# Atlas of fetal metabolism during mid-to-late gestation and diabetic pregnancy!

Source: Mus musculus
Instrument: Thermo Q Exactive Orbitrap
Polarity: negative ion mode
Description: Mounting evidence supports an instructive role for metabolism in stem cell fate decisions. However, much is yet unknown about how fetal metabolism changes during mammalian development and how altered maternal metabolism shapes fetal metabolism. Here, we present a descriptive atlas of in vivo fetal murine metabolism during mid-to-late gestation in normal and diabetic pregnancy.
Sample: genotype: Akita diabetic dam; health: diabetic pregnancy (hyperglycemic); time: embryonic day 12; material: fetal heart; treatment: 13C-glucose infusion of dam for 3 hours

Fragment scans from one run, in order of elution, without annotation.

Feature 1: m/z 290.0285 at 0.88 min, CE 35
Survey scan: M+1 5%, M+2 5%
m/z 58.7425:3.1 64.3456:2.8 68.1288:3.3 72.4466:3.4 73.2110:3.2 76.3958:2.9 141.4659:3.2 166.0528:100.0 231.0780:3.3 239.6308:3.9

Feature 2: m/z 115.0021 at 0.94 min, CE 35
m/z 59.0125:3.7 68.9944:11.4 69.9248:3.4 71.0124:100.0 71.0490:8.5 115.0022:12.1

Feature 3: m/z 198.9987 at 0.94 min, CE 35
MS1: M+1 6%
m/z 58.9924:23.0 68.9942:30.8 128.9954:100.0 130.9911:2.4 137.0958:2.1 146.9860:14.6

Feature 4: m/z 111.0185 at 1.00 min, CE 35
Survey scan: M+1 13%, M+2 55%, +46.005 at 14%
m/z 56.1424:21.9 68.8139:25.6 73.7861:26.2 93.1684:26.0 111.0187:100.0

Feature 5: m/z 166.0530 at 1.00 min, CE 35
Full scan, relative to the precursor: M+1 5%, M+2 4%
m/z 68.9943:4.3 79.9558:34.5 80.9636:2.9 122.9659:1.1 166.0529:100.0

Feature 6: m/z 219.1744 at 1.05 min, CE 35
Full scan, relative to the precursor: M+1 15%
m/z 219.0838:1.0 219.1154:0.6 219.1400:1.2 219.1744:100.0 219.2193:1.0 219.2531:0.8

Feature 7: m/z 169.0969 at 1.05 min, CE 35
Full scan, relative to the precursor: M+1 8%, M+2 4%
m/z 66.0333:1.7 71.0089:1.6 71.0122:9.3 125.0953:2.2 140.0702:2.2 160.8961:1.6 169.0967:100.0

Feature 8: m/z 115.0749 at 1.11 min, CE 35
m/z 68.9943:10.4 71.0124:100.0 71.0489:9.5 87.0546:4.1 115.0749:33.8

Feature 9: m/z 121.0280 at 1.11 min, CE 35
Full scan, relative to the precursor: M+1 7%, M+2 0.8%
m/z 79.9559:6.4 93.0330:10.6 121.0279:100.0

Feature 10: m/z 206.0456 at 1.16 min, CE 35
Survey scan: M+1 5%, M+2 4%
m/z 79.9556:5.0 166.0529:100.0

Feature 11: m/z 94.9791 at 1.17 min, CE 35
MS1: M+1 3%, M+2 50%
m/z 76.9685:100.0 94.9791:81.4

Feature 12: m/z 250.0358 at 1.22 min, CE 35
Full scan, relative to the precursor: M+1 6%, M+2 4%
m/z 79.9557:2.1 166.0529:100.0

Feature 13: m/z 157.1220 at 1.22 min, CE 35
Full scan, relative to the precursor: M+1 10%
m/z 78.0718:1.9 90.9699:22.4 113.0592:13.7 157.1220:100.0

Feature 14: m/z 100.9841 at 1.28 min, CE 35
m/z 56.9944:100.0 60.9917:55.1 61.9869:2.3 99.0413:7.0

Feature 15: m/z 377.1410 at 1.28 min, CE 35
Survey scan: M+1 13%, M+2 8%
m/z 79.9559:5.1 166.0529:100.0

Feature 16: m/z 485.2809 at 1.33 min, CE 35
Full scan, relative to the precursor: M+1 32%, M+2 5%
m/z 53.9185:1.0 53.9214:4.8 469.2502:0.6 485.2809:100.0

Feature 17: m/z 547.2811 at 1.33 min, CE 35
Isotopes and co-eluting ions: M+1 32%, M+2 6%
m/z 53.9214:4.9 485.2809:100.0

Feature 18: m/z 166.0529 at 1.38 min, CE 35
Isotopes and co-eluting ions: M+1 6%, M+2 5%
m/z 68.9942:7.7 79.9558:36.3 80.9636:3.3 150.0080:3.0 151.0052:1.3 166.0529:100.0

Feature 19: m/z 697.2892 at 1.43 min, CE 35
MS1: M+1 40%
m/z 60.9916:100.0 78.9576:3.3 297.1253:4.3 367.1667:2.6

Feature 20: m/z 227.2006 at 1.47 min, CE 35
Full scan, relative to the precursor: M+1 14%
m/z 227.1039:1.2 227.1645:1.2 227.2006:100.0 227.2475:1.3 227.2849:1.0

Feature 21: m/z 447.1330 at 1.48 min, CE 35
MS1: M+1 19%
m/z 78.9576:5.2 148.9995:3.5 179.0101:1.2 225.0067:1.7 417.1222:1.2 447.1327:100.0

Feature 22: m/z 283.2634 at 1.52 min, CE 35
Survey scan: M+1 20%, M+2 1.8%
m/z 283.1225:0.6 283.2122:1.1 283.2634:100.0 283.3302:0.8

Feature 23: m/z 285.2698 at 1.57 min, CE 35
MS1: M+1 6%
m/z 59.0125:0.9 99.0073:0.5 140.0829:0.8 155.1430:0.6 239.2376:2.3 241.2169:0.6 285.2697:100.0

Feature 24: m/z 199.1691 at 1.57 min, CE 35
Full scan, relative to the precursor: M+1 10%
m/z 58.9923:0.8 68.9943:1.5 128.9953:4.4 146.9862:0.7 199.1690:100.0

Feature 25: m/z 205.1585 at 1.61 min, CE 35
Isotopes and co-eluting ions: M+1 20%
m/z 189.1269:0.6 205.1586:100.0

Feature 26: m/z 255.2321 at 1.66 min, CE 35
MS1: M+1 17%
m/z 255.1169:0.9 255.2319:100.0 255.2861:0.7

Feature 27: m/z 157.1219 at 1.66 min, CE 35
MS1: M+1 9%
m/z 157.0631:0.7 157.0770:0.9 157.0957:0.6 157.1004:0.6 157.1219:100.0 157.1745:1.6

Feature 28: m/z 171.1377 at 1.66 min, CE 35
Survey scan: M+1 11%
m/z 96.9583:1.2 153.0907:1.6 171.1376:100.0

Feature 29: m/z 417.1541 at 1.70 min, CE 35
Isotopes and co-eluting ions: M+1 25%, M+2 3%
m/z 91.0538:3.0 135.0436:100.0

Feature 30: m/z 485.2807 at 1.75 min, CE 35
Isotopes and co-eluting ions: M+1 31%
m/z 53.9185:1.0 53.9214:4.9 469.2537:0.6 485.2809:100.0
